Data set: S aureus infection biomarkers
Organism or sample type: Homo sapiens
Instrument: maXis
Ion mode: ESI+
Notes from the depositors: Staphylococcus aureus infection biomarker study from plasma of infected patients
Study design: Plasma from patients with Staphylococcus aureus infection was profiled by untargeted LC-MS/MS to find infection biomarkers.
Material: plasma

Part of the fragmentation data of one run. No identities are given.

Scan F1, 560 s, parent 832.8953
# m/z;RA
119.053;20
133.086;44
147.045;22
163.077;15
177.111;21
184.073;486
185.075;28
207.104;43
251.131;16
832.894;999

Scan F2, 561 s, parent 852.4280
# m/z;RA
119.052;142
133.086;256
145.067;68
147.047;123
159.100;86
163.077;154
177.111;163
184.073;999
207.104;225
251.129;107

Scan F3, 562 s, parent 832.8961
# m/z;RA
119.053;23
133.085;54
146.980;25
147.048;32
163.077;38
184.072;999
185.075;49
207.103;26
830.561;32
832.895;360

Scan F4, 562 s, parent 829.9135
# m/z;RA
89.059;42
119.051;31
133.086;96
147.047;63
163.078;35
184.073;999
185.077;61
189.094;31
207.106;52
647.504;46

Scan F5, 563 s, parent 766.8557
# m/z;RA
119.053;30
133.084;41
147.046;29
184.073;835
185.077;38
339.289;51
625.518;134
626.525;79
627.535;70
766.855;999

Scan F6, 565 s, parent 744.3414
# m/z;RA
184.072;999
185.076;34
600.506;33
744.341;182

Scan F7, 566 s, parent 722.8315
# m/z;RA
119.053;29
133.085;40
147.047;48
163.078;28
184.072;928
185.075;94
186.077;35
207.101;40
299.061;47
722.827;999

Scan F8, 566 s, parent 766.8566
# m/z;RA
184.073;999
185.077;48
330.277;24
339.288;102
341.302;65
625.518;200
626.524;84
627.534;113
628.540;26
766.854;50

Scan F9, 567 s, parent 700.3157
# m/z;RA
119.050;29
124.998;29
184.072;999
185.077;36
339.291;23
700.313;157

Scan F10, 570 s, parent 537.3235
# m/z;RA
253.042;949
254.047;198
281.294;122
282.276;431
309.104;999
310.108;161
327.117;98
365.168;974
366.167;148
499.279;161

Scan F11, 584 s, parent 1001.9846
# m/z;RA
89.059;42
119.051;38
133.085;110
144.077;34
163.077;33
177.112;85
189.092;39
207.104;38
221.136;38
1001.980;999

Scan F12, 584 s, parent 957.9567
# m/z;RA
89.061;14
133.086;57
147.050;18
163.077;18
177.112;41
184.074;21
189.095;18
207.104;28
251.133;17
957.959;999

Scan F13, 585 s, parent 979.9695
# m/z;RA
119.052;23
133.083;83
147.047;60
163.081;27
166.087;40
177.113;34
189.093;22
207.105;31
251.131;33
979.972;999

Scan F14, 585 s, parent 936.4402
# m/z;RA
133.086;35
145.069;16
147.046;21
163.079;16
177.110;21
207.106;30
251.128;13
305.983;15
933.967;15
936.445;999

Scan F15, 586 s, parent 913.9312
# m/z;RA
89.058;10
119.051;13
133.085;39
147.046;18
177.111;24
189.092;12
207.106;24
251.130;14
911.452;11
913.931;999

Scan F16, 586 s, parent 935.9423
# m/z;RA
119.051;19
133.083;38
147.048;25
163.079;18
166.092;22
177.111;28
189.094;16
207.106;25
251.129;18
935.943;999

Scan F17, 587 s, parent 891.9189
# m/z;RA
115.074;9
119.052;19
133.085;30
147.048;12
163.079;14
166.088;13
177.112;16
207.105;28
251.129;8
891.918;999

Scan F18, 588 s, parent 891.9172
# m/z;RA
119.053;14
133.085;29
147.046;20
163.076;16
167.054;9
177.110;10
189.094;8
207.103;21
251.130;8
891.914;999

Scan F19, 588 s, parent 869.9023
# m/z;RA
119.052;13
133.085;25
147.044;12
163.075;8
177.110;11
189.093;9
207.104;16
239.092;10
251.131;7
869.901;999

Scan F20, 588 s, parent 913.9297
# m/z;RA
119.053;55
133.083;128
147.046;65
163.078;72
177.111;75
189.095;50
207.100;88
283.996;50
305.981;81
913.931;999

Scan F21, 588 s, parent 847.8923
# m/z;RA
119.052;20
133.085;25
147.048;19
163.077;18
177.112;14
184.073;36
189.096;10
207.103;15
251.132;10
847.891;999

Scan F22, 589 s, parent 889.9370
# m/z;RA
119.053;758
133.087;999
145.067;382
147.049;780
159.102;415
163.080;783
166.090;385
177.112;840
189.096;366
207.105;611

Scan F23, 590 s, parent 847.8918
# m/z;RA
89.060;12
119.052;11
133.085;29
147.046;17
163.078;10
167.052;10
184.073;42
189.096;12
207.105;12
847.890;999

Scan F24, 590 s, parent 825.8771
# m/z;RA
89.060;9
119.052;15
133.085;38
147.048;12
163.078;11
184.073;43
189.096;8
207.105;14
251.130;8
825.877;999

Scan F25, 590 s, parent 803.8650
# m/z;RA
133.085;24
146.978;15
147.046;17
177.114;15
184.073;138
207.104;16
621.478;11
623.504;17
747.494;16
803.864;999

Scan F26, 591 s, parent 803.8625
# m/z;RA
119.052;22
133.086;29
146.982;36
147.048;19
184.072;185
207.105;19
621.483;14
623.501;28
747.494;16
803.863;999

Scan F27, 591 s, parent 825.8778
# m/z;RA
89.059;29
119.052;34
133.085;87
147.045;72
164.077;25
184.071;344
185.074;42
207.101;75
251.123;33
825.871;999

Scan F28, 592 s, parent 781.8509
# m/z;RA
184.073;999
185.075;34
781.851;306

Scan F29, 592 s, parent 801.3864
# m/z;RA
119.051;65
133.087;105
145.066;45
147.047;73
163.077;98
177.112;48
184.073;999
185.077;90
207.106;110
239.093;48

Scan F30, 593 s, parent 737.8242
# m/z;RA
119.053;24
133.085;21
163.076;29
164.009;25
184.073;332
185.075;44
207.107;24
313.273;28
599.499;61
737.824;999

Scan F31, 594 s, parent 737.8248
# m/z;RA
115.072;43
147.049;45
164.004;54
167.054;62
184.073;999
185.078;106
207.106;46
575.504;43
735.569;52
737.827;478

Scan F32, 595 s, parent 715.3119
# m/z;RA
119.053;101
133.091;105
163.080;122
184.073;999
250.257;116
264.269;219
575.501;716
576.504;267
577.525;190
715.310;787

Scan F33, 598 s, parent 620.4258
# m/z;RA
331.951;184
393.969;327
413.979;143
415.972;132
455.991;168
475.993;250
477.990;490
540.005;999
558.016;384
620.427;206

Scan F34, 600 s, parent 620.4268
# m/z;RA
331.954;174
351.955;122
393.970;263
413.978;102
415.969;216
455.989;232
475.995;279
477.989;468
540.007;999
558.016;366

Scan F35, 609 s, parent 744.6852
# m/z;RA
177.111;37
184.073;999
185.073;54
221.142;33
601.524;35
603.537;51
605.554;56
713.491;181
714.489;120
744.682;41

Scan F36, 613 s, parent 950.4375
# m/z;RA
119.051;121
133.084;197
144.074;46
147.049;90
159.099;50
163.077;112
177.109;78
207.105;99
251.132;104
950.442;999

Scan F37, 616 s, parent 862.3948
# m/z;RA
119.052;418
133.084;382
147.048;492
159.101;277
163.082;431
177.111;297
184.071;381
189.090;416
207.103;999
251.132;438

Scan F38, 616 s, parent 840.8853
# m/z;RA
119.051;502
133.085;782
145.069;282
147.047;919
163.080;247
177.111;426
184.072;999
207.105;834
208.104;333
356.070;363

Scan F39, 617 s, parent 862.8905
# m/z;RA
119.052;67
133.086;121
147.043;33
163.077;107
167.056;43
177.112;39
207.103;126
239.093;39
251.133;29
862.885;999

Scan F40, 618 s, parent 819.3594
# m/z;RA
119.050;20
134.093;16
147.051;27
149.041;17
163.082;14
177.110;32
184.073;225
185.074;27
239.094;22
819.360;999

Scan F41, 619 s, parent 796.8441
# m/z;RA
119.051;49
133.085;48
147.047;15
167.054;27
177.113;20
184.073;305
185.075;26
207.105;40
239.095;25
796.846;999

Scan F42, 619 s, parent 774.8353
# m/z;RA
119.051;29
167.051;25
177.110;53
184.070;412
185.076;30
207.104;38
239.096;47
385.273;43
754.545;28
774.833;999

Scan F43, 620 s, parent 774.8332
# m/z;RA
89.063;103
124.999;97
133.086;144
167.056;86
184.071;999
191.079;57
208.106;96
299.058;76
387.296;56
774.836;739

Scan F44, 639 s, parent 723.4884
# m/z;RA
495.265;483
496.268;187
551.329;519
552.334;189
607.393;436
608.394;190
663.458;168
664.456;107
685.434;999
686.435;211

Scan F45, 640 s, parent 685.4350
# m/z;RA
685.184;7
685.335;33
685.435;999

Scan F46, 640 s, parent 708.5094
# m/z;RA
439.203;171
495.265;999
496.271;240
551.329;918
552.332;205
553.332;135
607.393;706
608.395;382
663.456;472
664.459;320

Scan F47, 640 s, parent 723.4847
# m/z;RA
495.263;605
496.265;158
551.329;587
552.335;194
607.392;426
608.392;184
663.455;193
664.456;149
685.435;999
686.442;183

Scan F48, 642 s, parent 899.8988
# m/z;RA
115.081;67
119.049;124
131.105;52
133.082;69
147.043;71
177.108;65
203.100;52
207.102;64
299.060;59
899.896;999

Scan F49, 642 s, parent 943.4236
# m/z;RA
133.084;67
145.069;82
147.048;74
189.091;103
191.076;46
207.102;85
240.100;52
251.129;121
358.072;46
943.424;999

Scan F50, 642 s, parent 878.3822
# m/z;RA
89.061;37
115.074;40
191.085;39
217.105;588
251.134;36
878.387;999

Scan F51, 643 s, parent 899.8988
# m/z;RA
89.056;30
119.053;20
133.086;41
147.048;39
163.077;27
177.112;32
207.105;34
251.131;23
254.139;15
899.895;999

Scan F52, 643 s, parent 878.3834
# m/z;RA
133.082;43
145.072;19
147.037;32
177.115;29
189.100;30
207.105;44
208.103;23
217.104;142
299.061;26
878.382;999

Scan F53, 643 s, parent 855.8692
# m/z;RA
147.048;84
159.102;43
163.075;117
167.054;46
207.103;54
225.038;36
853.437;37
855.872;999

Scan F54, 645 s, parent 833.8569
# m/z;RA
119.053;74
133.085;86
146.984;70
147.045;69
159.102;42
163.077;68
173.078;58
207.100;59
650.504;41
833.855;999

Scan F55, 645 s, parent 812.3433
# m/z;RA
86.098;49
145.070;50
184.072;999
185.079;122
251.126;46
259.118;46
295.156;53
627.458;106
810.602;54
812.344;732

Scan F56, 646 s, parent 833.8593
# m/z;RA
133.084;117
146.979;134
147.048;122
163.074;66
167.058;59
184.069;87
207.106;67
355.066;61
649.518;137
833.854;999

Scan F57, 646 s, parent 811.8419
# m/z;RA
133.085;89
146.983;53
184.072;999
185.076;110
627.453;129
628.465;57
641.509;55
751.456;67
751.492;54
811.843;572

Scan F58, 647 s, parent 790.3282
# m/z;RA
120.970;64
167.051;53
184.073;999
185.074;51
207.100;99
615.489;41
731.519;46
788.537;44
790.329;374

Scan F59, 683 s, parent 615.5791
# m/z;RA
615.574;999

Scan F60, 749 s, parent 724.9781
# m/z;RA
681.952;116
683.951;263
685.949;69
701.887;81
701.959;999
702.965;167
703.957;419
704.965;77
711.958;106
713.953;63

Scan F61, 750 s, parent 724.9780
# m/z;RA
582.013;124
681.956;138
683.949;242
685.941;104
701.961;999
702.968;172
703.960;449
711.954;173
713.959;78
724.983;105
